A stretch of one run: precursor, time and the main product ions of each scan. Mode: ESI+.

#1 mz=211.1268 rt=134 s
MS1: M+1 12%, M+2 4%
m/z  Height (%)
59.0621  6
81.0478  100
107.0640  6
120.0844  6
122.0777  50
123.0689  12
124.0922  9
139.1036  15
148.0956  6
165.1227  15
169.0794  9
194.0773  6

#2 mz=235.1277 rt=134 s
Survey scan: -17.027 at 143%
m/z  Height (%)
43.0194  11
45.0354  6
55.0532  6
68.0522  6
70.0679  92
81.0452  23
82.0542  17
83.0630  11
86.0950  6
93.0528  11
101.0620  11
108.1063  6
110.0747  100
111.0455  11
121.0504  6
122.0839  6
123.0720  6
139.0986  6
141.0780  5
146.0283  5
148.0939  6
149.0738  6
155.0769  6
156.0901  6
161.0612  6
162.1080  17
163.0668  6
165.1191  6
166.0721  6
172.0159  6
174.0957  6
179.0839  6
189.0608  6
207.1312  17
211.1349  6
235.1274  39

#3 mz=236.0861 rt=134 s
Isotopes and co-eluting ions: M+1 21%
m/z  Height (%)
43.0194  16
57.0374  16
70.0679  33
82.0567  16
91.0558  16
93.0609  16
107.0946  16
110.0732  66
111.0781  16
118.0555  16
119.0793  16
120.0829  16
122.0265  16
123.0720  16
129.0710  16
136.0623  100
148.1144  49
149.0721  33
149.9708  16
152.0501  16
154.0688  16
155.0769  14
157.0767  16
160.0800  14
161.1736  14
162.0776  16
162.8999  14
163.1152  16
164.0913  14
173.0718  16
175.1059  16
177.1146  16
178.0772  33
190.1774  16
201.0739  16
219.0660  16

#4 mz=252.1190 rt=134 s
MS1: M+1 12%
m/z  Height (%)
136.0656  100

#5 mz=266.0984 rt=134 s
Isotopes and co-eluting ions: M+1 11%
m/z  Height (%)
136.0656  100
266.0953  6

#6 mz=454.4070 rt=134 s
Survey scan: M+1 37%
m/z  Height (%)
44.0328  5
60.0850  5
83.0860  5
85.0303  64
99.9209  5
103.0325  5
112.1308  5
120.0844  10
135.1213  10
136.0656  36
209.1710  5
262.9980  5
266.0907  10
275.2790  10
283.2049  5
291.1880  5
293.3094  10
295.1005  4
295.7455  4
297.2143  10
298.1551  4
300.7183  4
301.0962  4
303.1579  4
304.0125  4
310.2213  4
311.2370  4
312.3364  4
313.2834  4
395.3306  10
404.1392  5
425.6875  5
436.3486  5
450.3031  5
452.5186  5
454.4010  100

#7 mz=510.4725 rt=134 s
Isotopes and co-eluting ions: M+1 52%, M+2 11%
m/z  Height (%)
40.0082  2
60.0817  7
70.9471  2
85.0290  22
91.1055  2
95.0727  2
153.1299  2
163.1098  2
184.8908  2
247.2419  2
255.1152  2
269.1784  2
269.9999  2
283.2001  2
297.2094  5
302.8497  2
311.2271  2
314.8699  2
325.2433  5
339.3040  7
349.3465  2
353.2924  2
367.3075  2
393.7255  2
393.8789  2
395.3389  2
396.1133  2
420.3114  2
451.3863  7
454.1884  2
454.4100  12
468.1523  2
475.2917  2
476.3095  2
484.1103  2
510.4679  100

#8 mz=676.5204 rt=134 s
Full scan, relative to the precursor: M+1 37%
m/z  Height (%)
184.0795  100
676.5165  33

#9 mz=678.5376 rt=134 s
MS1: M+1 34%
m/z  Height (%)
184.0795  100
678.5358  46

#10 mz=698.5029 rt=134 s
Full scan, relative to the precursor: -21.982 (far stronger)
m/z  Height (%)
184.0814  81
678.5395  100
698.5039  6

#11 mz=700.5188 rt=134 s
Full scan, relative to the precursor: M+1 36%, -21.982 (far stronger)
m/z  Height (%)
86.1002  3
146.9860  7
184.0814  3
495.4532  3
517.4485  10
641.4386  29
698.5039  4
700.5186  100

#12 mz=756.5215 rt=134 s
m/z  Height (%)
184.0814  100
262.0598  10
517.4485  6
641.4244  16
700.5148  55

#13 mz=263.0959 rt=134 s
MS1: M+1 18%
m/z  Height (%)
55.9998  4
58.9962  22
63.0109  4
72.9761  4
76.0230  4
86.0103  89
86.9906  4
91.0545  4
95.0864  4
97.0701  4
100.0249  22
101.0182  4
101.8505  4
105.0091  4
111.0633  4
115.0560  9
117.0636  4
118.0678  13
130.0708  22
131.0761  4
132.0159  100
142.0730  4
143.0799  13
144.0852  13
146.0317  4
147.0337  4
148.0341  4
150.1189  4
156.0884  4
157.0802  9
158.0929  18
159.1070  4
162.0508  4
174.0438  75
176.0613  18
190.0670  9

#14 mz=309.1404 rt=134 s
m/z  Height (%)
59.0642  25
74.0086  12
86.0103  37
91.0585  12
95.0453  12
100.0431  37
111.0944  12
113.0583  12
117.0408  12
118.0754  12
128.0560  100
130.0564  12
132.0142  62
136.0803  37
146.0368  12
152.1091  12
154.0618  12
158.0929  25
159.1017  12
164.0607  25
172.0546  25
174.0605  70
175.1115  12
176.0594  25
177.1146  12
190.0573  12
193.1210  12
198.8144  12
207.1171  12
253.1236  12
263.0892  12
265.1310  12
288.9071  12
291.2528  12
292.1169  12
309.1381  12

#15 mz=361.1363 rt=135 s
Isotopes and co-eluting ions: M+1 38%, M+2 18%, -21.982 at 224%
m/z  Height (%)
85.1042  25
86.1041  25
93.0731  50
109.1037  50
111.0559  50
112.0564  25
121.1045  25
134.0876  25
143.1253  25
153.1073  25
157.0855  25
188.0727  25
203.0917  25
211.9996  25
214.0570  100
216.9246  21
218.9578  21
222.1490  21
225.7495  21
230.1566  21
232.0944  21
236.2191  21
238.1909  25
239.0724  21
240.2298  21
242.8530  21
243.8856  21
250.2764  21
281.1863  25
286.1261  25
304.1326  25
316.2255  25
343.1150  25
348.8476  25
358.8907  25
361.1360  50

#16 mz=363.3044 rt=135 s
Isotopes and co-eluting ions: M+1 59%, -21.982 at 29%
m/z  Height (%)
62.9429  33
79.0523  33
81.0744  33
83.0873  33
93.0704  33
95.0919  33
105.0710  33
111.0618  33
114.0647  33
119.0870  33
123.0564  33
130.0660  33
147.0849  33
213.0712  29
214.0549  29
216.0602  29
221.1656  29
222.8702  29
223.1304  29
229.1598  29
231.7563  29
232.1244  29
236.1306  29
238.2343  29
238.8117  29
239.1745  29
239.9707  29
241.8378  29
241.9865  29
247.0232  29
248.2019  29
249.0328  29
251.0551  33
253.1057  29
267.9440  33
363.3052  100

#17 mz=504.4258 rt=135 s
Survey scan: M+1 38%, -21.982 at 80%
m/z  Height (%)
60.0828  10
63.0645  5
81.0693  10
83.0835  5
85.0303  32
86.0624  10
93.0731  10
95.0864  5
107.0859  5
109.1096  10
121.1076  5
136.0492  5
173.1402  5
198.0107  5
205.2001  5
251.9890  5
255.1085  5
265.1631  5
281.9646  5
295.9751  5
332.3069  10
339.0504  5
345.9348  4
346.8136  4
347.2404  4
348.2389  4
348.3779  4
348.7977  4
349.7406  4
351.2877  4
355.1201  4
367.0759  5
413.1792  5
453.6823  5
463.4964  5
504.4244  100

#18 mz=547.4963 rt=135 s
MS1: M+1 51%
m/z  Height (%)
62.0220  4
62.9184  4
69.0750  5
81.0744  5
83.0860  5
85.0653  5
95.0892  5
97.1130  5
109.1051  10
111.1196  5
121.1045  16
123.1250  5
125.1386  10
135.1164  10
137.1381  5
139.1285  5
140.0700  5
149.1424  5
169.0647  5
195.0142  5
209.1994  5
219.2199  10
222.1490  5
237.2354  16
292.7754  5
298.2522  5
366.2820  5
390.0614  4
390.4501  4
391.3420  4
400.1514  5
407.3097  5
430.8936  5
491.1581  5
504.4370  16
547.4948  100

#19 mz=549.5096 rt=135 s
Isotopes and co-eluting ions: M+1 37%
m/z  Height (%)
52.0169  7
67.0576  7
69.0750  7
71.0844  13
81.0731  13
83.0860  13
97.1102  13
109.1051  13
121.1045  13
123.1234  7
149.1356  13
152.9318  7
154.8932  7
176.1638  7
184.0795  13
193.9500  7
195.0005  7
210.9839  13
211.2105  7
219.2199  7
222.8848  7
237.2289  20
238.1844  7
239.2549  7
250.7168  7
263.2465  7
267.2221  7
333.7971  7
339.3170  7
349.8089  7
388.8189  7
431.1708  13
457.2184  20
475.2336  13
547.5079  26
549.5091  100

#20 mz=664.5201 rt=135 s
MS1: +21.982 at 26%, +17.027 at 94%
m/z  Height (%)
184.0814  100
521.4844  4
522.4734  4
523.4922  14
549.5058  4
608.4206  5
664.5112  26

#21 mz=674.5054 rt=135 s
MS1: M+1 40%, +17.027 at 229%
m/z  Height (%)
83.0310  4
86.0976  4
89.0620  4
98.9833  4
118.0983  4
133.0886  4
184.0776  100
253.7388  4
290.2056  4
303.1726  4
311.2866  4
367.0893  4
457.7505  4
460.4576  4
468.3257  4
469.3816  4
488.3496  4
495.2780  4
495.4813  8
520.1823  4
522.4830  4
523.4794  17
532.3494  4
533.4752  36
552.3724  4
561.2598  4
572.7985  4
608.4067  8
615.3664  4
628.1535  4
664.3555  4
664.5112  55

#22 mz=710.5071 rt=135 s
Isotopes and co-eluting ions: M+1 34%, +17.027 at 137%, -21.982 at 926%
m/z  Height (%)
164.0139  7
547.4980  100
569.4802  4
667.4598  12
710.5002  38

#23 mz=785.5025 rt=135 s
m/z  Height (%)
70.9589  7
164.0121  7
184.0814  100
185.0838  14
301.3279  7
339.2989  7
569.4769  10
626.5624  10
644.5604  19
667.4562  10
700.5223  36
710.5002  24
711.0135  7
726.4874  7
727.5446  10
767.5333  7

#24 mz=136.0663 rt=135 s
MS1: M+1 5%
m/z  Height (%)
67.0299  8
92.0265  21
94.0408  13
119.0393  100
136.0670  43

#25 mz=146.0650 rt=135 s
m/z  Height (%)
42.9493  9
44.0272  11
44.9787  9
47.0049  9
50.0373  9
50.9159  9
52.0260  9
54.0452  9
55.0124  11
57.0606  11
58.9972  11
62.9294  22
65.0134  11
68.0532  11
69.0703  11
70.0302  11
77.0200  11
91.0611  44
92.0265  22
94.0395  11
96.8624  9
103.0994  9
104.0520  11
105.1314  9
108.0521  9
109.0551  22
115.8517  9
117.0634  22
118.0691  44
119.0424  100
120.0488  9
128.0526  33
129.0469  11
132.8389  11
136.0687  22
146.0638  33

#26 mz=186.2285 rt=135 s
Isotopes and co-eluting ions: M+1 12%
m/z  Height (%)
41.0388  29
43.0553  85
57.0713  100
71.0867  27
74.0956  10
85.1028  17
98.0611  7

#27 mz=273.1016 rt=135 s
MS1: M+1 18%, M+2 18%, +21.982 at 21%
m/z  Height (%)
40.9524  4
70.0690  8
84.0366  4
88.0475  4
88.8962  4
96.0494  4
101.0209  8
103.0581  4
112.0518  4
114.0046  4
120.0842  100
121.0503  4
147.0148  4
171.0916  4
186.0715  4
228.0695  4
229.9921  4
233.1444  4
238.1755  4
248.0643  4
255.2608  4

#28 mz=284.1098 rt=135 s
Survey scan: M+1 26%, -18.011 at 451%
m/z  Height (%)
136.0654  100

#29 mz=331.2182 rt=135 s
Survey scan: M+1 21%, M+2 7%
m/z  Height (%)
58.9972  5
67.0564  5
76.0217  8
79.0572  5
81.0730  8
83.0872  8
86.0076  5
87.0272  8
93.0703  5
95.0877  26
97.0132  19
98.9873  29
101.0421  5
107.0901  10
111.0869  5
113.0492  8
119.0976  5
121.1075  8
123.1202  5
127.0590  5
132.0205  5
136.0654  10
137.0491  8
151.0655  5
173.1418  8
207.1229  8
210.1923  100
225.1436  10
234.1928  8
236.2015  8
240.1816  16
251.1617  14
268.1783  59
285.1994  13
286.1947  22
314.1990  18

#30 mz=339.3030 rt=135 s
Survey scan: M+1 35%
m/z  Height (%)
55.0552  7
56.0513  17
57.0341  9
61.0122  12
67.0552  9
69.0703  25
71.0891  7
79.0560  5
81.0730  9
83.0872  20
85.1028  5
93.0730  5
95.0863  13
97.1032  17
98.0611  15
104.0549  78
107.0901  7
109.1065  5
111.1209  5
120.0858  100
121.1044  12
146.0689  31
149.0685  5
166.0918  26
210.1902  9
225.1415  5
251.1572  5
268.1783  7
286.1899  5
339.3010  7

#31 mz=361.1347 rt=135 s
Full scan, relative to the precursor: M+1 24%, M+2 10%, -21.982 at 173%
m/z  Height (%)
49.9181  15
57.0681  15
67.0552  15
69.0714  15
81.0730  15
83.0859  29
86.1001  29
93.0743  29
95.0863  15
97.1046  15
98.0680  29
103.0652  15
104.0563  15
111.0632  29
120.0919  29
125.0300  15
134.0809  15
144.0698  29
146.0689  15
160.9807  15
166.0864  15
168.0246  15
188.0706  29
198.9668  15
201.0796  15
203.0914  15
212.1426  15
214.0567  100
222.9454  15
231.1018  29
255.0498  15
281.1789  15
289.1122  15
290.1573  15
298.2105  29
339.2855  15

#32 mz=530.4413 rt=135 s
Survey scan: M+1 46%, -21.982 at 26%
m/z  Height (%)
41.0316  3
57.0012  3
60.0849  10
67.0575  3
81.0692  10
85.0289  10
93.0703  3
95.0890  7
103.0452  10
107.0901  7
112.1143  3
114.9760  3
121.1198  3
128.1465  3
136.0605  3
157.0624  3
161.1341  3
195.0101  3
203.1876  3
207.1330  3
214.0547  3
225.1141  3
239.2112  3
252.1315  3
268.9913  3
279.1183  3
303.9925  3
321.0744  3
339.3010  3
341.3232  7
352.2599  3
352.7137  3
361.1382  3
361.6538  3
389.2841  7
530.4374  100

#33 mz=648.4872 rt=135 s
m/z  Height (%)
86.0975  5
136.0670  5
184.0793  100
507.4711  7
530.4503  12

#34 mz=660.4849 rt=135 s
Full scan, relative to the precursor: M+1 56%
m/z  Height (%)
86.0988  7
184.0812  96
268.2289  7
273.1981  7
382.2785  15
467.3767  11
495.3681  7
519.4639  100
648.4689  15

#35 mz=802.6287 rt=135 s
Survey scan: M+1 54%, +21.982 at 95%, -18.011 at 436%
m/z  Height (%)
60.9442  5
117.0574  5
124.0497  5
150.9204  5
184.0793  67
228.0864  5
309.8176  5
311.2317  5
314.3560  5
378.7120  5
382.2730  5
491.3693  5
504.5942  5
513.3768  5
519.4543  21
551.5033  5
575.5087  5
576.5374  5
601.5651  5
619.4688  5
660.4518  11
661.1346  5
661.5394  5
683.4310  11
700.5139  5
701.5000  11
717.4802  11
718.2220  5
742.5251  5
743.4752  5
744.5217  5
766.4698  5
784.6215  77
785.5430  5
800.1249  5
802.6194  100

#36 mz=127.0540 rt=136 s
m/z  Height (%)
43.0277  50
44.0542  43
47.9004  43
49.9339  43
50.9249  43
54.0370  50
54.9926  43
55.8946  100
56.0513  43
58.0704  43
59.9357  43
60.0598  43
60.8959  43
62.0374  43
67.0529  43
68.0254  100
73.0937  43
75.0203  43
75.8870  43
81.0527  50
82.0325  50
84.0044  43
85.0536  100
86.9892  43
88.8723  43
93.9904  43
97.8552  43
99.0489  43
100.0528  43
101.0096  43
103.1094  43
104.1366  43
107.1003  43
108.9040  43
109.0903  43
110.0229  50

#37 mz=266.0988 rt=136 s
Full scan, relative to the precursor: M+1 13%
m/z  Height (%)
136.0654  100
266.1018  8

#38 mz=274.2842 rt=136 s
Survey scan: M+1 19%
m/z  Height (%)
44.0495  23
50.0313  8
56.0524  8
57.0681  8
58.0543  8
58.9767  8
67.0161  8
69.0703  8
70.0713  8
71.0891  8
75.0264  8
84.0495  8
85.1015  15
88.0818  15
97.0658  8
98.0653  8
99.0587  8
102.0902  8
106.0889  8
112.0547  15
114.0376  8
120.0873  15
121.0905  15
125.0347  8
126.0614  8
136.0670  64
138.1024  8
145.9161  8
163.0289  8
165.0791  8
178.0489  8
183.0891  8
183.2280  8
212.2429  100
266.0927  31
274.2863  90

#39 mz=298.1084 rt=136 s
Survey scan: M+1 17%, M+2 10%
m/z  Height (%)
61.0111  8
136.0654  100
145.0397  5

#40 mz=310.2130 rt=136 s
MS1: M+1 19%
m/z  Height (%)
57.0713  60
59.0469  20
60.0424  20
70.0631  20
84.0430  20
88.0462  40
98.0639  40
101.0619  60
107.0901  20
109.0639  40
114.0601  20
120.0827  20
121.0379  20
127.0796  40
128.0590  20
129.0613  40
133.1046  20
135.0591  20
136.0687  100
146.0706  20
147.1154  20
150.0550  40
152.0759  40
155.0715  20
162.0578  40
167.0750  20
168.0592  40
174.0603  20
180.0780  100
191.1183  40
194.1279  40
198.0856  80
208.1394  40
236.1367  40
254.1461  40
298.3635  40

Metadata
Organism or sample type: Homo sapiens
Instrument: ABI Sciex 6600 TripleTOF
Preparation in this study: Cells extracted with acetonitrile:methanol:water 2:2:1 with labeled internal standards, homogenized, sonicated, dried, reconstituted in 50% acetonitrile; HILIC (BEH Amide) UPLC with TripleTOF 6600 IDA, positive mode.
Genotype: YEATS9 knockdown
Strain: MCF-7
Material: breast cancer cells
Sample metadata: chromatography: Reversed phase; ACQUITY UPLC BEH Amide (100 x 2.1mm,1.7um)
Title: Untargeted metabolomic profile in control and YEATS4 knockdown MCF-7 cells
